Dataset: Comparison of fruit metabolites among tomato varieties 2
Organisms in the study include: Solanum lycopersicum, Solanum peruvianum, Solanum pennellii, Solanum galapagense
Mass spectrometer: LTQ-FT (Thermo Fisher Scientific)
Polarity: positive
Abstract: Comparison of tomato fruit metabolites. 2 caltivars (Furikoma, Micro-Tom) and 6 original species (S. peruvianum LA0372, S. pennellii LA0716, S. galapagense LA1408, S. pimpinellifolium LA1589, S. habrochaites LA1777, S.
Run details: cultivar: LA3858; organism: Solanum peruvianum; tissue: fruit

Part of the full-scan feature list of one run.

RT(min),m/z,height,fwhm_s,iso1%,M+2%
51.27,759.556,1.3e4,38,-,-
51.27,380.041,6.6e3,16,-,-
51.30,266.233,1.3e4,84,-,-
51.30,716.552,1.0e4,43,61,-
51.33,415.198,1.1e4,14,-,-
51.33,1254.541,1.0e4,43,-,-
51.33,611.276,7.8e3,14,-,-
51.36,744.556,1.3e4,16,-,-
51.36,1132.742,7.9e3,13,-,-
51.42,381.036,2.5e4,25,-,-
51.51,716.569,8.8e4,45,39,-
51.51,249.206,1.4e4,96,-,-
51.51,376.049,5.2e3,14,-,-
51.54,236.177,1.1e4,15,-,-
51.54,810.882,1.0e4,14,-,-
51.54,541.617,9.0e3,22,-,-
51.57,609.291,3.4e4,15,-,-
51.57,382.030,1.6e4,23,-,-
51.60,811.400,9.3e3,25,-,-
51.60,379.043,7.2e3,25,-,-
51.60,609.240,6.0e3,18,-,-
51.63,235.185,7.2e3,25,-,-
51.66,236.185,7.3e4,9,-,-
51.69,427.394,1.3e4,25,-,-
51.75,541.283,2.4e4,80,-,-
51.81,818.916,8.8e3,23,-,-
51.90,1003.593,8.9e3,12,-,-
51.93,810.383,1.1e4,26,-,-
51.96,540.604,1.4e4,62,62,-
51.96,235.184,1.1e4,7,-,-
51.96,611.277,7.4e3,38,-,-
51.96,235.175,5.5e3,19,-,-
51.99,758.599,7.9e3,17,-,-
51.99,376.049,7.2e3,16,-,-
51.99,381.032,4.5e3,12,-,-
52.04,611.288,6.4e4,62,-,-
52.04,381.036,2.9e4,38,-,-
52.04,309.998,2.9e4,26,-,-
52.04,818.415,1.3e4,77,-,-
52.04,470.358,1.2e4,82,-,-
52.04,666.607,1.0e4,10,-,-
52.04,469.347,9.0e3,67,-,-
52.07,1139.657,7.9e4,616,-,-
52.07,610.274,5.9e4,26,-,-
52.07,1070.859,2.7e4,13,49,-
52.07,607.266,2.5e4,29,52,-
52.07,610.300,1.7e4,8,-,-
52.07,609.242,1.1e4,19,-,-
52.07,810.884,1.1e4,21,-,-
52.07,1103.708,1.0e4,34,-,-
52.10,308.001,3.4e4,87,-,-
52.10,382.030,2.1e4,24,-,-
52.10,784.588,2.0e4,42,-,-
52.10,643.591,1.5e4,8,-,-
52.10,758.588,1.4e4,39,-,-
52.10,309.994,7.5e3,13,-,-
52.13,609.299,2.0e4,43,-,-
52.13,609.311,6.0e3,48,-,-
52.18,1140.660,5.4e4,611,-,-
52.18,810.435,9.5e3,12,-,-
52.21,351.290,2.0e4,10,-,-
52.24,959.567,1.1e4,17,-,-
52.27,609.291,3.9e4,9,-,-
52.30,1101.659,6.5e3,22,-,-
52.30,376.023,5.5e3,10,-,-
52.32,235.179,7.7e4,62,-,-
52.32,457.369,2.1e4,41,-,-
52.32,1126.693,1.0e4,40,-,-
52.35,474.395,1.8e4,27,-,-
52.38,381.036,2.5e4,15,-,-
52.41,515.398,3.9e4,12,66,-
52.41,370.772,3.6e4,14,38,-
52.41,382.030,1.8e4,14,-,-
52.44,246.659,3.1e4,19,-,-
52.44,1071.862,1.0e4,22,-,-
52.44,609.310,9.0e3,24,-,-
52.47,600.420,2.2e4,19,-,-
52.47,1065.645,2.0e4,31,87,-
52.49,1124.719,7.9e3,27,-,-
52.49,540.939,7.9e3,19,-,-
52.49,377.047,7.5e3,14,-,-
52.55,235.175,1.0e4,24,-,-
52.55,810.883,9.1e3,14,-,-
52.58,382.030,1.9e4,40,-,-
52.64,1123.744,5.8e3,12,-,-
52.67,818.916,9.9e3,21,-,-
52.67,759.539,5.0e3,14,-,-
52.70,726.509,1.0e4,19,-,-
52.70,611.275,6.9e3,28,-,-
52.70,236.188,4.8e3,12,-,-
52.72,381.036,2.4e4,24,-,-
52.72,599.411,2.2e4,24,-,-
52.72,610.301,5.1e3,14,-,-
52.75,377.042,8.8e4,47,-,-
52.75,617.422,1.3e4,15,-,-
52.75,540.604,7.9e3,30,-,-
52.78,470.358,1.1e4,17,-,-
52.81,643.589,8.7e3,17,-,-
52.84,1254.541,1.3e4,22,-,-
52.84,1123.717,8.9e3,16,-,-
